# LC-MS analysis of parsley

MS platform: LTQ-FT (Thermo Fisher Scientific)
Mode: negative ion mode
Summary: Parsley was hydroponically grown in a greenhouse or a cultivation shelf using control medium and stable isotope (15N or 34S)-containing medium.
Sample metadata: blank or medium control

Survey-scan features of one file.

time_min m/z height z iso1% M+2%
16.95 1381.186 8.9e2 - - -
16.99 526.184 1.3e3 - - -
16.99 736.647 9.6e2 - - -
17.03 526.155 1.2e3 - - -
17.03 649.952 1.1e3 - - -
17.03 613.846 8.5e2 - - -
17.19 581.563 1.2e3 - - -
17.19 526.177 1.1e3 - - -
17.19 649.980 9.8e2 - - -
17.19 480.424 8.0e2 - - -
17.24 649.959 8.8e2 - - -
17.24 581.548 8.5e2 - - -
17.45 1381.225 9.1e2 - - -
17.49 581.582 1.5e3 - - -
17.49 650.004 1.3e3 - - -
17.49 526.195 1.3e3 - - -
17.49 480.440 1.1e3 - - -
17.49 736.673 8.8e2 - - -
17.75 650.007 1.2e3 - - -
17.75 613.897 9.1e2 - - -
17.78 581.594 1.4e3 - - -
17.78 650.016 1.3e3 - - -
17.78 526.203 1.3e3 - - -
17.78 480.447 1.0e3 - - -
17.91 581.568 8.0e2 - - -
17.95 581.586 1.3e3 - - -
18.04 649.994 1.2e3 - - -
18.04 613.884 9.3e2 - - -
18.12 526.209 1.1e3 - - -
18.17 650.018 1.1e3 - - -
18.32 581.615 1.1e3 - - -
18.32 650.040 1.0e3 - - -
18.32 526.224 8.7e2 - - -
18.36 581.597 1.2e3 - - -
18.36 736.685 8.1e2 - - -
18.49 581.587 1.1e3 - - -
18.49 650.008 9.6e2 - - -
18.58 581.574 1.4e3 - - -
18.58 526.186 1.3e3 - - -
18.58 649.995 1.3e3 - - -
18.58 480.432 1.0e3 - - -
18.58 613.884 9.6e2 - - -
18.58 690.619 9.5e2 - - -
18.58 736.657 9.3e2 - - -
18.58 552.497 7.9e2 - - -
18.66 581.548 1.3e3 - - -
18.75 581.595 9.3e2 - - -
18.79 650.004 1.3e3 - - -
18.79 526.191 1.2e3 - - -
18.79 480.437 9.1e2 - - -
18.83 581.601 1.1e3 - - -
18.92 649.995 1.1e3 - - -
19.06 526.163 9.9e2 - - -
19.09 581.554 1.2e3 - - -
19.09 526.169 1.1e3 - - -
19.09 649.971 1.0e3 - - -
19.09 480.415 8.2e2 - - -
19.09 613.862 8.2e2 - - -
19.22 581.585 1.1e3 - - -
19.30 526.207 1.0e3 - - -
19.30 581.598 1.0e3 - - -
19.30 480.450 8.2e2 - - -
19.47 650.023 1.1e3 - - -
19.47 581.603 1.1e3 - - -
19.47 480.455 8.1e2 - - -
19.55 581.578 1.3e3 - - -
19.55 526.189 1.2e3 - - -
19.55 649.995 1.2e3 - - -
19.55 613.883 9.8e2 - - -
19.55 480.431 9.5e2 - - -
19.55 736.656 9.0e2 - - -
19.63 649.984 9.3e2 - - -
19.76 736.679 9.0e2 - - -
19.80 526.202 1.2e3 - - -
19.80 581.585 1.2e3 - - -
19.93 650.024 1.2e3 - - -
19.93 526.210 1.1e3 - - -
20.06 1381.265 8.5e2 - - -
20.24 480.458 8.8e2 - - -
20.32 1211.396 1.8e3 - - -
20.37 736.683 9.0e2 - - -
20.37 613.903 8.8e2 - - -
20.49 581.611 8.6e2 - - -
20.53 480.452 1.0e3 - - -
20.58 650.016 1.2e3 - - -
20.58 613.909 9.1e2 - - -
20.58 1381.252 8.7e2 - - -
20.75 581.599 1.4e3 - - -
20.88 649.985 1.1e3 - - -
20.92 736.660 8.3e2 - - -
21.03 581.559 1.1e3 - - -
21.03 649.994 1.1e3 - - -
21.06 526.185 1.1e3 - - -
21.06 480.431 8.3e2 - - -
21.06 613.882 8.2e2 - - -
21.23 613.899 9.9e2 - - -
21.27 581.589 1.4e3 - - -
21.27 526.200 1.3e3 - - -
21.27 650.009 1.3e3 - - -
21.27 1381.228 9.6e2 - - -
21.27 736.674 9.0e2 - - -
21.27 690.634 7.9e2 - - -
21.31 480.445 9.8e2 - - -
21.40 480.442 9.4e2 - - -
21.48 526.193 1.1e3 - - -
21.48 649.993 1.1e3 - - -
21.53 581.577 1.3e3 - - -
21.53 480.436 9.0e2 - - -
21.53 736.660 8.1e2 - - -
21.58 526.185 1.1e3 - - -
21.58 1381.209 8.3e2 - - -
21.65 581.602 1.1e3 - - -
21.65 526.210 1.0e3 - - -
21.74 581.559 1.2e3 - - -
21.82 650.000 1.2e3 - - -
21.91 650.012 1.1e3 - - -
21.91 480.447 8.8e2 - - -
22.03 581.612 1.1e3 - - -
22.03 526.222 1.0e3 - - -
22.03 650.036 1.0e3 - - -
22.03 1381.273 9.2e2 - - -
22.03 613.920 8.9e2 - - -
22.03 690.658 8.1e2 - - -
22.15 526.231 1.1e3 - - -
22.21 581.605 1.4e3 - - -
22.21 526.215 1.2e3 - - -
22.21 480.458 9.6e2 - - -
22.25 650.025 1.3e3 - - -
22.25 190.928 1.2e3 - - -
22.34 336.859 1.9e3 - - -
22.34 482.789 1.6e3 - - -
22.34 190.929 9.0e2 - - -
22.34 336.877 8.0e2 - - -
22.44 526.185 9.7e2 - - -
22.48 581.585 9.9e2 - - -
22.48 1381.235 8.2e2 - - -
22.53 650.008 1.1e3 - - -
22.61 581.603 1.3e3 - - -
22.61 526.213 1.2e3 - - -
22.70 581.621 1.3e3 - - -
22.70 526.229 1.1e3 - - -
22.70 650.046 1.1e3 - - -
22.70 480.469 9.2e2 - - -
22.70 736.712 8.2e2 - - -
22.74 581.599 1.5e3 - - -
22.74 613.907 1.0e3 - - -
22.79 650.022 1.2e3 - - -
22.79 736.688 9.1e2 - - -
22.84 649.995 1.0e3 - - -
22.89 480.454 1.0e3 - - -
22.89 552.518 8.0e2 - - -
22.98 581.580 1.3e3 - - -
22.98 526.194 1.2e3 - - -
22.98 613.891 9.2e2 - - -
22.98 736.670 8.0e2 - - -
23.02 480.447 8.8e2 - - -
23.11 650.026 1.3e3 - - -
23.19 650.002 1.3e3 - - -
23.19 613.892 9.5e2 - - -
23.19 480.436 9.2e2 - - -
23.19 690.625 8.4e2 - - -
23.27 581.589 1.3e3 - - -
23.27 526.203 1.3e3 - - -
23.32 526.221 1.1e3 - - -
23.32 480.463 8.5e2 - - -
23.32 613.924 8.0e2 - - -
23.35 650.024 1.2e3 - - -
23.35 736.689 8.6e2 - - -
23.39 1381.259 8.3e2 - - -
23.56 613.894 8.6e2 - - -
23.69 736.707 8.0e2 - - -
23.74 581.618 1.3e3 - - -
23.78 526.213 1.3e3 - - -
23.78 480.456 9.8e2 - - -
23.78 613.911 9.3e2 - - -
23.91 526.228 1.2e3 - - -
23.91 650.044 1.1e3 - - -
23.91 613.930 8.9e2 - - -
24.04 581.609 1.1e3 - - -
24.04 650.031 1.0e3 - - -
24.14 581.588 1.4e3 - - -
24.14 526.200 1.3e3 - - -
24.19 994.314 1.4e3 - - -
24.19 650.005 1.2e3 - - -
24.19 736.671 9.1e2 - - -
24.19 1381.227 8.9e2 - - -
24.19 690.634 8.1e2 - - -
24.30 581.598 1.3e3 - - -
24.30 650.021 1.2e3 - - -
24.30 480.451 9.4e2 - - -
24.30 736.692 8.6e2 - - -
24.48 736.660 9.2e2 - - -
24.57 581.577 1.4e3 - - -
24.57 526.190 1.3e3 - - -
24.57 649.996 1.2e3 - - -
24.57 480.436 1.0e3 - - -
24.57 690.621 8.9e2 - - -
24.61 613.887 9.3e2 - - -
24.66 1017.315 8.9e2 - - -
24.83 526.180 1.1e3 - - -
